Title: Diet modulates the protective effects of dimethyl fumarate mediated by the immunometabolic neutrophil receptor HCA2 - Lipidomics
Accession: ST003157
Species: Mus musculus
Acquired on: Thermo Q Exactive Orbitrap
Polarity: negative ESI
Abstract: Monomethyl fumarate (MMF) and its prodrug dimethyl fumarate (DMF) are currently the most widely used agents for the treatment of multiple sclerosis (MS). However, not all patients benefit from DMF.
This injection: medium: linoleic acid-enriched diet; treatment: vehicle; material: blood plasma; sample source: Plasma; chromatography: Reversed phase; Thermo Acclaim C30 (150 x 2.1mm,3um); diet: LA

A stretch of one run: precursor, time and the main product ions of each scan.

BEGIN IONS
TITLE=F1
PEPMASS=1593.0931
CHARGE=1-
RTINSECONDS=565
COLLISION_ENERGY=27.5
130.676 6
179.395 6
179.910 6
187.539 6
221.717 6
241.012 15
241.872 7
255.234 15
281.250 20
553.277 20
619.168 9
832.926 10
835.535 100
953.435 10
END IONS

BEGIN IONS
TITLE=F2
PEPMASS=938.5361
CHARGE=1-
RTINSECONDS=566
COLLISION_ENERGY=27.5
71.096 7
72.938 7
91.975 38
112.987 100
243.180 9
292.196 8
END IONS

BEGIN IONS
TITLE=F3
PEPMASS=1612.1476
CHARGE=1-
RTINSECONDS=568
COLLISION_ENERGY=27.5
255.233 33
256.237 8
261.239 7
279.233 100
279.262 8
280.237 15
281.249 39
305.248 50
324.176 8
329.249 15
330.251 11
386.892 7
659.503 9
768.559 45
END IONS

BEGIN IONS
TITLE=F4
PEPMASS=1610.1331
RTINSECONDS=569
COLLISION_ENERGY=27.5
126.641 6
168.494 7
185.261 7
255.234 69
279.233 100
279.435 9
285.259 20
303.233 16
329.249 52
742.537 30
792.553 28
1085.432 12
1367.852 12
1443.984 14
END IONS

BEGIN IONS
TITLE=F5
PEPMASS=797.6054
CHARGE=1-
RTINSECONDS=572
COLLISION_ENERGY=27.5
91.973 1
168.044 3
224.070 2
241.218 34
287.286 2
288.293 100
466.296 4
737.584 5
END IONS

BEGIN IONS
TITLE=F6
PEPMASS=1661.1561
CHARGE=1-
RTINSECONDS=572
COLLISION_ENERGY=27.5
255.233 51
271.024 6
285.259 19
329.249 100
330.253 16
480.307 21
637.453 7
684.151 8
756.512 8
770.253 7
789.151 9
792.557 31
793.562 24
801.827 7
END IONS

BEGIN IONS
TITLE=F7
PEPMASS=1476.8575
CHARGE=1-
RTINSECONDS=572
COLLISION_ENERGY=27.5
161.893 24
306.084 100
536.373 27
1476.853 83
END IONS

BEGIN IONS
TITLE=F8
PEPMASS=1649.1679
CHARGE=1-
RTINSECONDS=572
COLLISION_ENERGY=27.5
128.277 45
143.787 43
162.789 42
167.621 46
173.621 46
177.386 62
282.975 59
340.837 63
398.200 63
471.647 62
603.022 100
628.245 80
1077.109 78
1447.818 83
END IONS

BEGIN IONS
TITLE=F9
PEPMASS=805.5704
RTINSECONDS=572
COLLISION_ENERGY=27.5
91.971 30
91.977 97
110.097 13
253.221 15
255.234 26
256.237 39
279.233 66
280.237 100
281.239 66
282.246 18
395.337 13
424.333 14
436.974 15
730.286 16
END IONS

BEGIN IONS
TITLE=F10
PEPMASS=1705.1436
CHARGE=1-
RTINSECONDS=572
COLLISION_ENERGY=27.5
120.916 50
150.540 62
183.553 63
191.265 70
209.923 70
216.010 77
318.636 81
328.997 79
495.321 100
END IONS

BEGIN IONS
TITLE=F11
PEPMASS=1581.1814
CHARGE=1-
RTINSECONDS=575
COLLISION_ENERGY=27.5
168.044 7
241.217 32
255.233 33
279.233 11
288.293 100
289.297 20
305.249 97
306.252 29
466.292 6
737.586 31
738.590 12
768.557 23
769.559 22
790.359 5
END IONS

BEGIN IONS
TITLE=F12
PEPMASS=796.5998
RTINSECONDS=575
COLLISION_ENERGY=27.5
91.976 4
96.981 1
168.044 2
241.218 33
287.253 2
287.287 100
288.297 1
305.247 1
448.282 1
466.295 4
555.859 1
736.565 5
END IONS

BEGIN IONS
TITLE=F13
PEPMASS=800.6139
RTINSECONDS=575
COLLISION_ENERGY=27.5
91.971 14
91.977 30
185.144 7
241.217 35
242.221 33
243.225 18
288.293 79
289.296 100
290.299 69
291.302 16
703.070 8
740.598 15
END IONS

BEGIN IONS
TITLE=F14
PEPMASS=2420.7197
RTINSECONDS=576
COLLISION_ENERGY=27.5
217.333 17
255.234 57
277.690 15
305.250 100
317.147 16
329.251 43
572.442 20
768.557 31
1527.569 23
END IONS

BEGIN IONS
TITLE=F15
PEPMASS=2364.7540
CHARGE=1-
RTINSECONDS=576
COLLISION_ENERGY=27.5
181.942 15
210.806 17
255.234 50
288.293 55
305.246 100
345.351 21
437.858 21
486.326 25
737.592 26
768.552 76
876.238 26
2001.579 33
END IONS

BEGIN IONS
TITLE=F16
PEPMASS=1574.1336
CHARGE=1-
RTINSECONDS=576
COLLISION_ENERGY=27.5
236.508 22
255.234 73
267.234 51
281.249 33
305.250 100
380.159 26
671.339 29
739.723 29
767.724 32
768.562 55
844.192 27
947.055 33
1195.086 38
1230.135 33
END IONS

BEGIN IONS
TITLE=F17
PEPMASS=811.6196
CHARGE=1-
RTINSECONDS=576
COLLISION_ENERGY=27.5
69.097 5
91.972 17
91.978 41
121.882 7
241.218 36
288.293 100
303.233 45
304.236 25
504.300 8
703.273 9
737.593 12
765.167 10
END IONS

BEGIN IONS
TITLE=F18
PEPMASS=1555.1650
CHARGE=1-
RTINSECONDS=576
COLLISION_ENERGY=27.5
153.350 25
155.958 25
156.660 22
197.152 28
224.189 29
279.234 100
288.293 57
322.952 35
345.052 30
474.552 37
1295.741 39
END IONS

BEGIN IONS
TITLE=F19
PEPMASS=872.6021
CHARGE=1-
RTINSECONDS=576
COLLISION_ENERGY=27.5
76.045 6
89.025 100
91.976 58
255.234 8
305.250 22
321.349 7
390.777 7
535.176 7
767.466 9
END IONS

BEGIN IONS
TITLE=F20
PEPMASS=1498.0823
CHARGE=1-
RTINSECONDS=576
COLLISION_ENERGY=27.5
113.958 16
243.228 18
254.985 15
255.234 43
279.232 100
281.251 20
301.369 17
348.868 20
367.675 16
890.730 18
END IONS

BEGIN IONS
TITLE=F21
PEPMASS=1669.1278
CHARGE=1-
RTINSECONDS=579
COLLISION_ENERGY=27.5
152.997 9
223.001 7
241.013 35
283.264 39
284.267 8
303.233 38
304.237 8
419.257 20
420.261 6
581.309 16
582.315 6
599.323 5
885.551 100
886.555 77
END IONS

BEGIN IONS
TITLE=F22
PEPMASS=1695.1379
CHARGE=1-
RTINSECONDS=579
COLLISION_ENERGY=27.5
152.997 8
241.012 32
283.264 39
284.268 7
297.038 5
303.233 40
304.238 5
419.257 20
420.260 5
581.313 17
582.311 5
885.552 100
886.556 38
887.560 16
END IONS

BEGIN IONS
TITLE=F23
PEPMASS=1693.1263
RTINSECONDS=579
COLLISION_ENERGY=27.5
152.997 3
179.238 2
184.772 2
223.003 5
241.013 23
251.321 2
279.819 3
283.265 25
303.233 26
307.091 3
419.257 16
475.053 4
581.310 12
885.550 100
END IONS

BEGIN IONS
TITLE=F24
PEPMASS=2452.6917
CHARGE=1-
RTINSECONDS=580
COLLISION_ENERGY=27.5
223.003 5
241.012 18
248.160 5
259.023 5
283.265 27
303.234 21
383.680 4
419.257 12
581.310 9
680.823 5
885.550 100
886.556 23
1452.060 5
2314.879 7
END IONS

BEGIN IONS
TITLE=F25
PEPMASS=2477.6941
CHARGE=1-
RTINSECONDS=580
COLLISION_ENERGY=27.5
181.158 7
241.013 16
268.164 8
270.891 8
283.264 30
303.234 27
419.258 9
453.231 10
463.145 9
512.343 8
538.159 9
581.311 23
885.552 100
886.544 40
END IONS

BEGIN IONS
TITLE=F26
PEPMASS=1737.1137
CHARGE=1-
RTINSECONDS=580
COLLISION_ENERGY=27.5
152.996 6
223.003 7
241.012 23
283.264 30
303.234 25
398.303 7
419.259 12
581.310 11
713.857 9
722.599 9
865.743 12
885.548 100
886.558 66
1233.447 10
END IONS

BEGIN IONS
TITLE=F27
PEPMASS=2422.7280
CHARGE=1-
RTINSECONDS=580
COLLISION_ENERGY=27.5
241.013 28
255.233 37
283.266 40
303.234 19
305.249 100
306.253 22
419.255 20
480.311 22
676.315 19
768.556 50
769.569 20
885.552 100
886.556 25
1276.154 22
END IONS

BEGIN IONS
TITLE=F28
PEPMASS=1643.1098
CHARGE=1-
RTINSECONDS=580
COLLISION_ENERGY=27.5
127.409 7
127.477 7
158.189 7
223.002 11
241.012 18
283.263 17
303.232 29
323.066 9
430.794 13
581.310 15
659.553 13
885.549 100
1156.783 16
1544.703 15
END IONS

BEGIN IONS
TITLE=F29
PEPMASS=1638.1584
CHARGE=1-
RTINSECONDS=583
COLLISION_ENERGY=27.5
241.013 6
255.233 26
256.236 4
279.233 7
281.249 26
283.264 6
303.234 9
305.213 5
305.248 100
329.250 7
419.255 4
768.555 18
794.570 14
885.555 31
END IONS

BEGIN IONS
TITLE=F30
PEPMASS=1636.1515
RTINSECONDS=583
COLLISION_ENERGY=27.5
123.521 8
168.045 10
202.246 9
255.233 51
279.233 22
281.248 13
285.259 12
305.250 100
329.249 53
758.786 12
768.559 38
792.567 20
1066.850 13
1472.583 14
END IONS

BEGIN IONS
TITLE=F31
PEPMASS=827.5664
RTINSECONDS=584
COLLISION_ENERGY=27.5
69.939 9
91.977 100
169.935 13
248.250 14
255.235 54
256.237 17
303.233 72
304.236 49
305.250 27
465.230 14
532.216 14
547.651 13
750.122 17
750.261 17
END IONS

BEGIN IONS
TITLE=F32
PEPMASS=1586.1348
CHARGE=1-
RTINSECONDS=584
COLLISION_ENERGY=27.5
155.136 20
196.675 24
255.233 56
255.747 23
279.234 90
305.250 100
325.543 22
717.014 32
768.557 56
1378.087 42
1485.774 44
END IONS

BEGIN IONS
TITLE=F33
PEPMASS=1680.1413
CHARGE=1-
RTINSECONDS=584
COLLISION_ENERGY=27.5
132.346 56
203.715 68
335.056 85
668.770 100
END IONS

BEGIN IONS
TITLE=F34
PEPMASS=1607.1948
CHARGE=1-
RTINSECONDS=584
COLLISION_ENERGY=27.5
138.030 21
206.170 26
255.360 27
281.248 47
288.293 85
305.248 100
353.444 31
385.341 35
761.305 40
794.563 48
1083.240 45
1284.795 38
END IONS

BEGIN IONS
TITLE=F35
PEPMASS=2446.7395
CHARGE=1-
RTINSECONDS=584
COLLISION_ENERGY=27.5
173.075 27
241.011 29
305.249 100
431.845 43
625.933 38
646.914 44
770.095 44
885.552 54
910.540 40
911.555 45
2278.887 53
END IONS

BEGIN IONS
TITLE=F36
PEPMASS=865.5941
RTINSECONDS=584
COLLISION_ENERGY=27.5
61.936 22
91.972 49
91.978 54
112.987 100
169.205 26
180.804 26
199.160 23
422.787 30
451.292 27
491.042 32
514.138 27
608.413 32
687.891 30
END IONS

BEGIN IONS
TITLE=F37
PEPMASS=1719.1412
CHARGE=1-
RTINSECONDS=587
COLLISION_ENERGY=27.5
154.887 30
217.636 34
241.011 38
303.234 49
323.261 35
418.591 40
689.377 42
885.551 100
1305.044 48
1526.062 57
END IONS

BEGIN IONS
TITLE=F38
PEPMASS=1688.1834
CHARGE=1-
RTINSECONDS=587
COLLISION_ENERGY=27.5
121.681 19
135.552 20
182.916 25
281.249 37
282.533 31
287.330 27
305.250 100
306.256 32
329.249 59
330.254 32
518.915 32
851.567 47
1541.495 43
1653.395 52
END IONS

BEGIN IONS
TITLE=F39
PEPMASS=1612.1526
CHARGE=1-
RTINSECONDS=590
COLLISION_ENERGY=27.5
255.234 30
273.587 4
276.128 4
279.233 12
281.250 8
299.338 4
305.249 100
369.972 4
375.998 4
412.001 4
423.846 4
480.311 8
768.559 31
END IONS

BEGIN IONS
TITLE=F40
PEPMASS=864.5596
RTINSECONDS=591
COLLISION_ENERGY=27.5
62.957 24
85.868 31
91.977 100
175.092 34
243.016 34
280.236 43
283.264 54
284.269 41
864.557 89
END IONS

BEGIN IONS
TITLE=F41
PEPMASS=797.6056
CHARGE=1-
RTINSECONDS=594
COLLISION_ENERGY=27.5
91.976 5
150.933 1
168.045 3
224.069 2
241.218 34
288.259 1
288.293 100
367.290 1
466.293 4
737.587 6
END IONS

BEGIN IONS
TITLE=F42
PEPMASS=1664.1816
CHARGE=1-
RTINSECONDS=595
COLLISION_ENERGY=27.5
119.823 15
137.601 17
156.598 17
170.945 18
194.372 20
281.250 33
305.250 100
306.494 24
411.002 29
577.267 27
1168.782 38
1610.365 35
END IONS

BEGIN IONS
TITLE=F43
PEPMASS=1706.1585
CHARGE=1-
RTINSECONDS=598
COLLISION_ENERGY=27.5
122.980 42
135.884 39
140.004 42
167.585 50
182.457 56
185.442 57
202.836 51
214.708 52
217.601 51
874.311 87
1680.285 100
END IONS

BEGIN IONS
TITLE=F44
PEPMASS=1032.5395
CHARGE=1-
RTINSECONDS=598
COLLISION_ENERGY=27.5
91.976 41
112.987 100
197.129 9
238.143 11
255.160 10
348.946 11
610.299 12
END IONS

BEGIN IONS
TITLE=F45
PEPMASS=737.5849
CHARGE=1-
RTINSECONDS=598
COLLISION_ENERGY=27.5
77.997 5
79.053 6
91.976 30
126.025 6
227.202 13
228.206 11
241.219 30
268.857 6
288.293 100
297.039 6
375.986 6
545.745 6
677.536 8
END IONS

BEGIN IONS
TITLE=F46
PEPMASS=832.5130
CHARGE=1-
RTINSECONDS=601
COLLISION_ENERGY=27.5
91.972 19
91.978 36
255.234 79
285.259 29
329.249 100
459.408 12
507.007 12
764.520 15
END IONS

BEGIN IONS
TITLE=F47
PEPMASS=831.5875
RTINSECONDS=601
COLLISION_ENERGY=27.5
91.972 40
91.978 63
168.044 19
255.235 36
257.239 23
305.251 42
306.253 100
307.255 55
393.450 23
426.182 20
598.614 20
END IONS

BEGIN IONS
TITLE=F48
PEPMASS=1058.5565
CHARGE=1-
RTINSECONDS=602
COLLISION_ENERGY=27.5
91.977 60
112.987 100
194.926 12
388.765 18
527.782 17
592.189 15
END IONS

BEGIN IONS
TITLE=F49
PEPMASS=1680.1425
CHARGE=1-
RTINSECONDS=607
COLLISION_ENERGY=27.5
116.564 23
121.307 19
121.617 22
164.680 28
182.174 27
182.641 25
204.273 29
232.201 29
233.451 26
244.025 31
293.473 34
305.250 100
END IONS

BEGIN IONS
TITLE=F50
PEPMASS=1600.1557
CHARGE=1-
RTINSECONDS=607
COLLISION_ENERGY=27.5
205.840 12
242.831 8
255.233 23
269.248 21
279.233 97
280.236 27
305.249 100
306.253 31
756.550 25
757.565 24
768.552 22
769.562 23
878.902 11
1333.027 14
END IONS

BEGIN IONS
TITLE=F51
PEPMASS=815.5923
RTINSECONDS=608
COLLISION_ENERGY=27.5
91.974 90
303.233 87
304.237 100
305.240 73
481.214 27
639.046 29
END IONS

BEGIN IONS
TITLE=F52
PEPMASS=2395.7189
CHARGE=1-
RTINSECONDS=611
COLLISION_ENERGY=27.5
255.233 35
277.217 4
305.249 100
305.284 4
306.252 7
473.645 4
480.308 12
508.724 4
552.893 4
762.621 3
768.557 39
769.563 8
1243.410 4
2139.631 5
END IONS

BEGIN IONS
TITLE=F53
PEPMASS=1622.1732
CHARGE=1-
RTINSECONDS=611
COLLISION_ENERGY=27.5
255.233 26
303.234 86
304.235 24
305.249 100
306.251 17
307.781 14
411.529 13
465.355 14
492.346 16
768.561 20
778.577 31
779.578 27
1072.922 17
1295.653 17
END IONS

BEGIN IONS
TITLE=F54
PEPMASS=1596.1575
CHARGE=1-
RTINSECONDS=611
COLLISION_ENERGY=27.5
169.634 12
220.320 11
255.233 48
259.244 15
259.281 12
268.691 13
303.233 94
305.249 100
466.331 16
752.561 31
768.557 36
772.590 14
807.125 14
1303.552 15
END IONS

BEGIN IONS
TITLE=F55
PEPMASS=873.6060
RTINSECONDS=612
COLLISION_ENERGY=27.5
78.960 15
89.025 100
90.029 11
91.972 23
91.978 26
239.030 11
241.013 44
283.264 77
291.234 73
305.249 13
419.260 18
434.420 13
581.310 15
633.929 13
END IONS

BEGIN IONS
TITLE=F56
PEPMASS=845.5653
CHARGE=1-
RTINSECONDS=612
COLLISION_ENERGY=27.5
61.988 100
91.973 28
117.109 10
305.250 27
535.587 14
819.822 13
END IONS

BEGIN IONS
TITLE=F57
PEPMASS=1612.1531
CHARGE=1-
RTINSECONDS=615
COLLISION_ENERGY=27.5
168.044 2
224.071 1
255.233 31
256.237 8
277.217 3
283.264 1
305.249 100
306.253 26
462.300 2
480.310 8
481.313 3
734.035 1
768.557 24
769.560 16
END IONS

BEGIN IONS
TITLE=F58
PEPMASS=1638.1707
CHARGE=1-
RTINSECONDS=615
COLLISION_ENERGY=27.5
255.234 21
256.237 4
281.249 21
282.253 4
305.213 3
305.249 100
306.253 24
331.264 4
480.308 5
506.323 3
768.560 10
769.564 6
794.577 9
795.577 9
END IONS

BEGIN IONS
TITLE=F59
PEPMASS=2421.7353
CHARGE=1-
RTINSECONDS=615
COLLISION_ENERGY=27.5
255.234 22
281.248 10
305.249 100
306.253 8
331.264 7
405.122 7
624.144 6
672.476 6
768.552 22
794.576 15
END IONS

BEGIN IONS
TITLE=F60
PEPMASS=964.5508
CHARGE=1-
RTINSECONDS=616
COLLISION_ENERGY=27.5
79.255 7
83.433 7
85.192 7
91.976 100
112.987 85
116.589 7
255.634 7
616.468 8
END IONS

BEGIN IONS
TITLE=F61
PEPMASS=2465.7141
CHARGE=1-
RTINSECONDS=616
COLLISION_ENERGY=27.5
237.969 34
305.250 100
403.988 47
609.872 54
734.199 54
956.128 58
1102.631 58
1519.380 61
2362.260 82
END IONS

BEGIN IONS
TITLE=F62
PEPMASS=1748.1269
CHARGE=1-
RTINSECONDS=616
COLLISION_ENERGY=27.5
181.821 44
183.399 49
253.228 51
505.428 70
643.586 68
707.681 86
792.006 72
948.604 100
1401.885 94
1586.904 85
END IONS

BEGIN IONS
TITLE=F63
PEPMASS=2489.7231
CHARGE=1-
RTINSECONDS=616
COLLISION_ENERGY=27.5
195.568 48
219.882 60
333.178 65
406.357 67
461.750 76
649.936 75
668.918 84
2098.254 100
END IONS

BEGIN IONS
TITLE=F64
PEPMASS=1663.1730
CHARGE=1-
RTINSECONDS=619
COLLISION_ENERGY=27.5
255.233 32
283.242 11
283.268 36
284.268 9
305.249 100
306.253 24
327.234 49
328.237 10
480.309 8
508.342 9
768.555 17
769.557 14
818.570 17
819.576 14
END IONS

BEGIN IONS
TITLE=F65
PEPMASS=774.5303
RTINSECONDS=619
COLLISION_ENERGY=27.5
65.044 2
78.956 2
91.973 17
253.218 5
254.041 2
255.234 29
279.233 3
281.218 4
281.249 100
283.265 4
327.834 3
588.818 3
774.533 3
END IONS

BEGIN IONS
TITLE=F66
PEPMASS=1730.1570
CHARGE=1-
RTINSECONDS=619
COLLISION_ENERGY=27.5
159.716 47
171.011 58
218.076 68
221.294 70
283.266 74
301.101 58
305.249 100
327.233 72
492.267 84
523.112 86
553.975 75
600.149 77
770.454 77
1647.888 94
END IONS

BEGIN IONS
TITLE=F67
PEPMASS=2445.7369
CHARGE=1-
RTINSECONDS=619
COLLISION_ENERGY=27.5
255.234 43
283.266 27
305.248 100
327.231 36
378.102 15
423.203 16
762.820 17
768.554 48
818.579 21
834.768 20
1404.117 21
1449.438 20
1868.220 21
2075.503 22
END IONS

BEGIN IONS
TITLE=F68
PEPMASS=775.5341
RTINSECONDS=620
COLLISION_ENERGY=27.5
78.959 13
91.972 1
91.977 2
122.987 2
168.044 47
253.217 1
255.233 2
256.237 1
281.249 6
282.252 5
715.577 100
END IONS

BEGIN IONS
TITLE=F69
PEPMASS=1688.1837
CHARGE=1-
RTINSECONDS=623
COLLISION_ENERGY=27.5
136.071 5
176.583 5
194.146 5
220.598 6
246.417 7
281.248 39
283.239 10
283.265 20
305.249 100
327.234 53
508.343 11
794.572 31
818.576 23
863.490 10
END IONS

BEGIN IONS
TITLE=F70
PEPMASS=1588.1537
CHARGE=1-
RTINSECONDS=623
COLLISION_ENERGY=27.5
255.233 72
256.238 10
281.249 65
282.254 9
283.962 8
305.249 100
306.252 21
393.351 8
480.308 10
744.564 12
745.563 12
769.567 9
794.572 13
795.579 8
END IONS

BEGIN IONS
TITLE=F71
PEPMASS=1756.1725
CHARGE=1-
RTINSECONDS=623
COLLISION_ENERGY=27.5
149.336 50
237.878 70
329.582 96
432.740 78
440.942 89
515.690 86
811.119 91
1473.067 100
END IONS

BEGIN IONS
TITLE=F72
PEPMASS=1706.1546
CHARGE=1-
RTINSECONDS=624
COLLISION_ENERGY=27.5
215.870 62
235.533 53
268.174 55
314.964 59
328.168 65
411.175 66
440.679 67
442.197 58
442.262 70
457.098 74
733.200 73
835.454 82
990.470 78
1497.283 100
END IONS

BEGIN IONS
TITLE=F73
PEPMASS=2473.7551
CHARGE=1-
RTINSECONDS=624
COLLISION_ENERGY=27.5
281.249 85
300.750 41
305.250 82
311.145 39
320.649 39
327.233 100
328.235 44
818.566 79
854.533 48
1099.693 53
1526.961 51
1618.233 46
1829.399 58
2061.720 52
END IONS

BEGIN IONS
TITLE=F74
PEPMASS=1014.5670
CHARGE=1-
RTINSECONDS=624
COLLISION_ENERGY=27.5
91.975 100
102.125 10
102.963 11
112.987 91
120.879 10
313.342 14
END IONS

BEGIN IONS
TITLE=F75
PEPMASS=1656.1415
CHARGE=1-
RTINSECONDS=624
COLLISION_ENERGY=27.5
114.557 56
128.860 49
154.981 55
169.300 59
232.221 78
285.232 70
365.810 68
512.803 99
573.108 85
1009.002 91
1621.048 100
END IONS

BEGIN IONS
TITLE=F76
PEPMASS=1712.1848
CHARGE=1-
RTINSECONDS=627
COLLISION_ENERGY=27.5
124.138 21
127.406 20
129.485 25
163.310 26
172.464 29
191.120 32
233.593 32
283.265 68
327.233 100
364.442 46
688.659 40
944.144 48
1239.870 54
1558.809 50
END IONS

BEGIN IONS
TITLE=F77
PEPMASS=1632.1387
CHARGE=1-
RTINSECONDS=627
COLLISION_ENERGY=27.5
112.987 100
161.857 8
215.091 8
255.233 19
281.249 56
305.835 11
307.873 12
358.315 11
461.273 14
625.860 18
698.036 19
1239.101 17
1288.780 16
1622.135 17
END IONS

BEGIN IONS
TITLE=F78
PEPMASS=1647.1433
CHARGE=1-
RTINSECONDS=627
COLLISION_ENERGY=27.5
152.997 10
223.002 11
241.013 38
241.652 11
283.264 49
305.248 43
307.917 12
419.255 20
581.312 20
887.569 100
888.575 82
921.619 16
1245.443 17
1631.961 14
END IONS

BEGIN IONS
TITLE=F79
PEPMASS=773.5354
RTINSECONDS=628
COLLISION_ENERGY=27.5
54.010 5
59.062 7
72.079 6
80.088 6
91.976 62
121.897 6
265.937 7
279.233 100
283.266 38
316.269 8
501.703 8
734.789 8
773.537 14
END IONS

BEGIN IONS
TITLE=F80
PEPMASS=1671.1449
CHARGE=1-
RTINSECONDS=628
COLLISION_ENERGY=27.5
115.458 14
128.392 14
147.113 15
199.246 17
239.320 20
283.263 21
460.355 24
578.942 24
587.817 24
911.569 100
END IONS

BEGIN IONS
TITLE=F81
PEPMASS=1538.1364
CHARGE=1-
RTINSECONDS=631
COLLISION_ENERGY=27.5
117.450 3
168.045 4
227.203 23
255.233 100
281.249 97
283.263 8
480.311 10
527.475 4
532.275 4
716.587 6
717.589 4
718.539 25
744.556 28
918.969 4
END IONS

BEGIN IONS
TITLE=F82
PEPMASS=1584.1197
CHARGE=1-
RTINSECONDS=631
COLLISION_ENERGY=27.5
199.719 6
216.889 6
226.588 6
227.372 6
259.241 10
283.265 38
303.233 100
458.949 7
538.312 13
598.085 9
705.917 10
824.542 32
937.255 8
1124.582 8
END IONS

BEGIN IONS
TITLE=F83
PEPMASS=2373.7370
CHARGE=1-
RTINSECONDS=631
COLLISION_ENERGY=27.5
255.234 20
272.822 9
281.249 100
305.248 16
355.737 9
491.754 10
671.697 11
744.556 26
943.101 11
1243.967 14
2037.956 15
END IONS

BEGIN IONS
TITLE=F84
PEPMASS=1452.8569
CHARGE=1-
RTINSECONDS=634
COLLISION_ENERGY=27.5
100.061 11
101.026 11
153.142 9
158.047 20
161.048 10
202.072 13
218.067 12
231.796 10
306.083 100
942.680 15
1098.710 12
1114.957 12
1452.859 93
END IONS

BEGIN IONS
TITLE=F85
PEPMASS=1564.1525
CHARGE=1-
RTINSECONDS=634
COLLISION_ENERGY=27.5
168.044 2
224.070 1
255.233 32
281.249 100
462.300 2
480.310 6
744.556 40
END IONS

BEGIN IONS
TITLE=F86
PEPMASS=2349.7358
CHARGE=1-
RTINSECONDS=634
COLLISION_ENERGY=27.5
224.070 2
255.233 19
256.237 2
281.249 100
282.252 8
480.310 3
488.316 2
506.325 2
671.566 1
744.556 28
745.557 6
770.571 15
771.573 4
1210.782 1
END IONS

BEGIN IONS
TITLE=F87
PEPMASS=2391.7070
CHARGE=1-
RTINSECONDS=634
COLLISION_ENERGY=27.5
207.621 12
223.358 11
241.973 13
255.234 45
281.249 100
506.117 16
524.421 17
744.554 64
926.170 16
END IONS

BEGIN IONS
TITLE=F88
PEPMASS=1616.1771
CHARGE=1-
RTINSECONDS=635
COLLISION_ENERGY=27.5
141.996 3
218.682 4
255.235 6
281.249 100
282.252 8
283.511 4
300.256 4
305.249 9
306.253 5
412.196 5
420.393 4
667.080 5
770.571 17
874.667 6
END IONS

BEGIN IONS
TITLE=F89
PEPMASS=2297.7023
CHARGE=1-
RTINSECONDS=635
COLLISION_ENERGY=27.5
227.203 20
249.883 14
255.234 77
281.248 100
328.109 15
360.437 18
374.654 15
718.544 28
744.556 49
1031.594 16
1152.797 22
1355.371 20
1464.289 22
1534.695 23
END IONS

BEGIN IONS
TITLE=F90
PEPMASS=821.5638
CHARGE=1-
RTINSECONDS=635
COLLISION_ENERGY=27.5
61.988 96
62.023 6
67.962 7
91.099 7
91.975 100
105.058 8
135.996 8
212.992 8
256.236 11
281.248 36
282.253 32
283.255 9
398.054 9
590.443 8
END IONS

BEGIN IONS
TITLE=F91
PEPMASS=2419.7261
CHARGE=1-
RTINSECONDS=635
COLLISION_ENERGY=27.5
276.436 37
281.249 100
464.113 47
564.686 52
604.565 51
1928.450 54
2362.412 69
END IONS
